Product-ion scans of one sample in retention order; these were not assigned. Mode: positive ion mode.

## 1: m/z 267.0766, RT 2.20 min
strong (>30%): 101.0271 114.0405 119.0347 125.0685 127.0831 131.0442 136.0658 136.9958 138.0365 147.0357 158.0227 173.0544 176.0540 177.0452 181.0960
medium (5-30%): 110.9559 120.9511 135.0403 150.9760 176.8808 205.0522 237.9832

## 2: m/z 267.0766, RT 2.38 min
strong (>30%): 122.0276 125.0706 133.0753 136.0617 137.0098 144.0435 150.9808 176.0563 181.0911
medium (5-30%): 102.9537 112.9987 113.0359 114.0517 132.9929 140.0172 150.0540 153.0948 160.0479 171.0102 176.8839 177.0318 218.0257

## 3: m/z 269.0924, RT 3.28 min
strong (>30%): 123.9822 125.9978 134.0077 135.0160 136.0599 137.0571 142.9238 144.9210 160.9109 175.0001 181.9197 188.9063 199.9260 204.9073 209.9241 240.2487
medium (5-30%): 126.9703 142.9055 149.0342 176.9063 221.8901 259.7195

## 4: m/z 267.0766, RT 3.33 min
strong (>30%): 101.0230 103.9500 108.0798 121.0544 122.0682 123.9892 176.0519 202.9203
medium (5-30%): 101.0375 110.0708 149.8580 157.9493 163.9424 165.0578

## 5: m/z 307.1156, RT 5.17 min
strong (>30%): 107.0589 109.9682 114.0891 117.0206 120.0799 124.0008 125.0675 137.0466 153.0345 158.0542 159.0085 185.0772 189.0880 193.0247 209.0544
medium (5-30%): 141.0070 151.0327 161.0643 179.1152 215.0617 253.0853 274.7658

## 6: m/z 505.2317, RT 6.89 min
strong (>30%): 249.0902 295.0952
medium (5-30%): 267.1001
weak (<5%): 277.0846

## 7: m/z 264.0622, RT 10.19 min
strong (>30%): 191.0664 217.0706 218.0758 246.0722
medium (5-30%): 103.0495 114.0330 120.0550 126.0873 145.0795 153.0463 154.0668 162.0894 164.0544 181.0693 190.0644 202.0602 209.1090 219.0904 244.1987 245.0647 247.0785
weak (<5%): 132.0682

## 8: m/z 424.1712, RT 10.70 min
strong (>30%): 120.0777 130.0638 135.0777 145.0848 154.0618 158.0586 177.0308 177.0587 178.0800 180.0409 200.0337 212.0630 213.0422 222.0831 244.9392 257.1075 266.9719 279.2043 301.1046 304.1171 317.1775 323.1097

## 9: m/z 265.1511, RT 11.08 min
strong (>30%): 120.0434 148.0368
medium (5-30%): 105.0685 106.0644 107.0841 108.0690 108.9938 117.0018 119.0805 130.0280 133.0707 152.0491 158.0281 158.0822 161.1072 163.0218 164.1066 196.9623 205.0993 209.0548 223.9629 232.0411

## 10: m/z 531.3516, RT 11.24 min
strong (>30%): 235.1181
medium (5-30%): 110.0706 125.0954 513.3385 531.3505
weak (<5%): 107.0853 162.1010 166.0604 207.1237 406.3019 458.3315

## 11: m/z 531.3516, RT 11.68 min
strong (>30%): 235.1177 531.3491
medium (5-30%): 110.0705
weak (<5%): 138.0626 141.1264 162.1004 166.0598 207.1222 406.3025 462.2897 513.3403

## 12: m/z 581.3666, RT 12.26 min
strong (>30%): 285.1340 581.3651
medium (5-30%): 110.0706 166.0612 212.1161 257.1385 268.1057 406.3057 508.3493 553.3636 563.3516
weak (<5%): 107.0867 109.1024 120.0820 127.1116 179.1526 196.0880 203.1140 269.1327 286.1417 536.3395 564.3353

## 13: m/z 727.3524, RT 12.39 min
strong (>30%): 183.1479 211.1434 374.1591
medium (5-30%): 116.0700 229.1535 289.0717 402.1533
weak (<5%): 261.0719 375.1634

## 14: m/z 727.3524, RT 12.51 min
strong (>30%): 183.1481 211.1432 374.1596
medium (5-30%): 116.0704 229.1524 289.0706 402.1520
weak (<5%): 112.0394 129.0998 142.0843 261.0754 326.2003

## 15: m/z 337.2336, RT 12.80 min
strong (>30%): 105.0014 105.0672 127.0963 130.0602 133.0502 159.0311 214.0755 237.1113 237.1938 237.2314
medium (5-30%): 120.0771 148.1128 152.0694 159.0911 188.0943 192.0885 208.0740 228.1310 247.0365 275.2562 301.1950 317.6665

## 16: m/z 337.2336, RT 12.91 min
strong (>30%): 113.1166 118.0377 120.0125 133.0982 137.0811 146.0638 152.0638 154.0675 187.0503 192.0803 198.0743 204.0392 207.0216 208.0641 234.0738 262.0628 281.1698 291.1128 301.1886 319.2687 319.3060
medium (5-30%): 143.0767

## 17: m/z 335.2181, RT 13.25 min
strong (>30%): 107.0598 118.0653 118.9552 129.0531 137.0940 140.9818 142.9344 143.0675 153.1001 170.0568 187.0866 201.1625 269.7833 273.0954
medium (5-30%): 108.0437 123.0039 129.0682 191.1154 205.9671 310.1231 314.2768 316.8354

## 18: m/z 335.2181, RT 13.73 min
strong (>30%): 105.0316 118.0586 122.0561 123.0783 168.0433 182.0240 187.0747 214.0579 259.1122 289.0406 330.8223
medium (5-30%): 100.9187 117.0695 153.0461 158.0979 179.1142 182.0802 200.1176 233.1075 239.0942 313.1568 318.1590

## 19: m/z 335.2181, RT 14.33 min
strong (>30%): 122.0942 123.0806 123.1193 134.0967 137.0956 140.9779 147.0777 161.0599 219.0956 261.1156 291.1465
medium (5-30%): 125.9336 137.1301 233.0225

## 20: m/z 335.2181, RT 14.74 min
strong (>30%): 105.0703 131.0641 147.1152 148.0584 203.0825 212.0827 252.0732 317.3012 335.2164
medium (5-30%): 110.0929 119.0615 146.1833 257.1402 263.1813 290.1233 294.1266 321.2047 331.9297

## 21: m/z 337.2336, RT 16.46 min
strong (>30%): 111.0145 123.0804 123.1001 137.0617 210.7933 256.2005 319.1942
medium (5-30%): 107.0886 121.0285 129.0721 168.0438 179.9775 222.8082 278.8230 279.2734

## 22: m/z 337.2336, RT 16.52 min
strong (>30%): 109.0308 123.0807 149.0630 153.0355 225.9972 231.1370 238.0475 279.1492
medium (5-30%): 122.0791 123.0458 125.0603 125.1579 133.0638 147.1455 167.1426 190.8621 209.1292 273.0388 296.1267 302.6940 319.2499
weak (<5%): 207.1681

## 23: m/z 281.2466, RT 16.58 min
strong (>30%): 105.0690 181.1665
medium (5-30%): 107.0839 111.0879 119.0845 120.0885 122.1055 125.1075 132.0892 133.0977 137.0912 139.1248 153.1421 167.1528 168.0796 171.9257 182.0975 206.0766 223.0943 230.1485 239.0569 263.1227

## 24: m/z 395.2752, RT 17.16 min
strong (>30%): 105.0656 134.0956 135.0808 157.0983 171.0785 215.0847 239.0914 263.9595 367.0116
medium (5-30%): 100.1187 107.0876 139.0031 175.1448 194.1103 197.1041 215.1229 218.0960 264.0358 322.9465 377.3520
weak (<5%): 115.0905 384.0858

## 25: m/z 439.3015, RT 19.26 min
strong (>30%): 111.0630 121.0660 133.0990 138.0359 142.0837 252.0957 368.0717 379.2803 421.2846
medium (5-30%): 100.0779 109.0625 110.1011 147.8250 196.1659 210.0860 212.9242 224.0319 259.8765 266.0902 315.9641 341.1573 367.4234

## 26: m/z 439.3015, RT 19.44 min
strong (>30%): 100.1134 105.0668 123.1157 133.0586 141.0528 147.1114 150.1357 163.1463 263.1294 275.1439 325.2703 332.1068
medium (5-30%): 132.0933 159.0403 178.0668 221.1574 262.7202 281.0558 286.9005 334.7748 350.9222 437.2792

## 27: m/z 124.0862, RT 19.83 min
strong (>30%): 108.0535
medium (5-30%): 112.7661

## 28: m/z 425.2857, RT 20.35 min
strong (>30%): 171.0106 425.2798
medium (5-30%): 129.0208 136.9582 141.0023 166.0298 171.1057 171.1417 183.0789 183.1089 200.9306 215.0519 229.1248 271.8509 280.2969 313.1783 327.3638 337.7666 355.8930 368.0371 410.1268
weak (<5%): 290.1598

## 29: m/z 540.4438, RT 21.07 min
strong (>30%): 132.0424 133.0833 145.0983 205.0962 283.2837
medium (5-30%): 108.9964 117.0883 125.0919 141.1615 159.0837 207.0954 223.0584 225.0906 255.2502 256.2444 276.0954 282.2906 283.2260 284.2517 284.2794 505.3630 508.3856

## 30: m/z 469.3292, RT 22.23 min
strong (>30%): 149.0210 202.1245
medium (5-30%): 109.1056 111.0841 121.0246 173.0589 175.1452 203.1763 233.0867 269.9952 343.9065 432.4962 451.3216
weak (<5%): 111.9014 149.0739 277.2234 314.8273 412.8013

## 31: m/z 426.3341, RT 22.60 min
strong (>30%): 158.0585
medium (5-30%): 109.0991 130.0659 159.0696
weak (<5%): 137.1350 192.0318 347.9841 408.3112

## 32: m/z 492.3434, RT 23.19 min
strong (>30%): 133.0247 197.0882 204.0752 223.0692 225.0885 228.0190 251.1019 264.1115
medium (5-30%): 182.0662 185.1055 192.0920 193.1025 194.0576 195.1147 221.0900 226.0755 236.0753 247.1051 252.1024 348.0931 416.2151 447.3151

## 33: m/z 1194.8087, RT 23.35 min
strong (>30%): 563.2268 619.2983 675.3523 729.2897 731.4121 785.3466 841.4023 1194.8119
medium (5-30%): 260.1641 367.7368 482.3187 637.2777 650.1640 732.1520 843.5443 845.4489 846.7340 899.6052 1009.5911 1018.1539
weak (<5%): 902.1340 994.3838

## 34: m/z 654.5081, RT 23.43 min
strong (>30%): 311.2917
medium (5-30%): 102.1269 111.0784 145.0745 297.2780 402.3789
weak (<5%): 115.0382 167.1066 170.1153 268.7501 297.2533 306.1541 612.9598

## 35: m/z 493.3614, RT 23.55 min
strong (>30%): 100.1097 150.0547
medium (5-30%): 124.0744 152.0721 167.0842 178.0468 211.0824 223.0677 330.1313 337.1211
weak (<5%): 100.1303 133.9590 225.2516 325.3461 479.0090

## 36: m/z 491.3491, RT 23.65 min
strong (>30%): 145.0651 193.1073 197.0587 209.0948 221.0954 225.0863 235.1128 237.0886 249.0849 262.0928 267.1040 456.3321
medium (5-30%): 159.0795 171.0805 181.0620 219.0730 223.0780 233.0924 234.0965 251.1079 291.2630 397.9946

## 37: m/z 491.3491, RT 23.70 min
strong (>30%): 155.0508 181.0932 185.0532 195.0771 209.0950 221.0937 223.0740 237.0813 249.0887 257.1308 267.1028
medium (5-30%): 111.1135 167.0854 183.0762 207.1143 225.0521 229.0983 235.1089 276.1111 376.0957 408.6768 485.7020

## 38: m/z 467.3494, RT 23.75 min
strong (>30%): 109.1021 143.0510 171.0739 185.0583 187.0730 193.0973 197.0977 197.1753 199.1085 201.0932 208.0842 211.0798 211.1109 213.0896 223.1097 224.0779 235.0720 235.1423 238.0957 239.1046 272.0852 410.9797

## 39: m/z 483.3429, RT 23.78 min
strong (>30%): 149.0233 187.0695 201.0515
medium (5-30%): 111.1171 115.0463 117.0657 121.0251 123.0807 147.0417 157.0619 171.0425 173.0554 181.1043 191.7764 198.1210 199.0462 199.0713 201.0241 213.0538 267.1403
weak (<5%): 299.2057 439.3162

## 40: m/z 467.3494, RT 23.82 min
strong (>30%): 121.0976 131.0837 133.0280 157.0600 171.0771 173.0605 187.0734 201.0887 211.0748 211.1062 221.0916 225.0855 233.0996 238.1001 247.1107 253.1130
medium (5-30%): 183.0821 213.1325 224.0821 225.1239 226.2486 314.1038

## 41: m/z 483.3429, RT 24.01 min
strong (>30%): 149.0204 158.0805 171.0386 173.0557 201.0521 209.1252
medium (5-30%): 107.0779 123.0805 128.0701 133.0266 170.0696 173.0176 187.2018 199.0413 213.0360 231.0760 237.0870 241.1513 258.0348 393.8699
weak (<5%): 105.0316 237.1241

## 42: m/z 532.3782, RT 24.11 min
strong (>30%): 147.1154 180.0908 197.0586 203.0815 209.0952 233.0951 236.0756 251.1074 279.1348 447.3202
medium (5-30%): 107.0821 118.0863 176.0694 195.0809 223.1050 238.1001 248.1080 249.0866 254.0772 265.1185 274.3162 278.1206

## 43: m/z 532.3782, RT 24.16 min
strong (>30%): 133.0269 173.0554 199.0763 221.0933 223.0739 251.1022 266.1275 308.1298 447.3224 518.3262
medium (5-30%): 114.8815 207.0820 208.0790 211.0710 224.0823 225.0914 239.1106 265.1240 323.2531 351.0721 419.3327 447.3883

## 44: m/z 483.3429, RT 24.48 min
strong (>30%): 105.0320 141.0690 147.0437 159.0792 161.0644 171.0265 171.0420 185.0612 188.0508 189.0507 193.0988 197.0601 201.0495 208.0521 217.0325 306.1546
medium (5-30%): 169.0593 187.0726 209.0982 221.0978 227.1055 229.0907

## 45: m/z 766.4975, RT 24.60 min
strong (>30%): 197.0946 361.1642 522.3488 554.3589
medium (5-30%): 119.0824 125.0923 175.0415 212.0407 213.0529 216.0733 229.1147 299.2007 316.1257 321.3420 329.1378 336.1976 364.3012 452.1756 554.4075 571.3270 641.5272 712.5778

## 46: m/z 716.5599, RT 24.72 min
strong (>30%): 133.0865 251.1355 253.1427 335.2587
medium (5-30%): 119.0475 121.0650 125.0956 143.0998 177.1109 179.1013 227.1233 228.0260 234.0912 247.1982 251.1079 291.2263 434.3382 454.3466 472.3475 474.3608 523.7411 698.5690

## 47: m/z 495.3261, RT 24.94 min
strong (>30%): 227.0505 270.0669 495.3279
medium (5-30%): 107.0839 195.0795 209.0995 215.0524 228.0522 269.0676 439.1468
weak (<5%): 173.0542 184.0324 196.0872 243.0511 256.0548 270.1091 274.9101 279.3402 420.3375 447.8303 461.4332

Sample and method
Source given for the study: Environmental
MS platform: Agilent 6545 LC/Q-TOF
Study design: Ex vivo communities derived from human microbiome samples were incubated with a range of drugs to study microbial drug metabolism. Runs cover drug incubations in several donor communities and in GAM medium with each drug.
Treatment: Chenodiol
Medium: GAM medium
Study: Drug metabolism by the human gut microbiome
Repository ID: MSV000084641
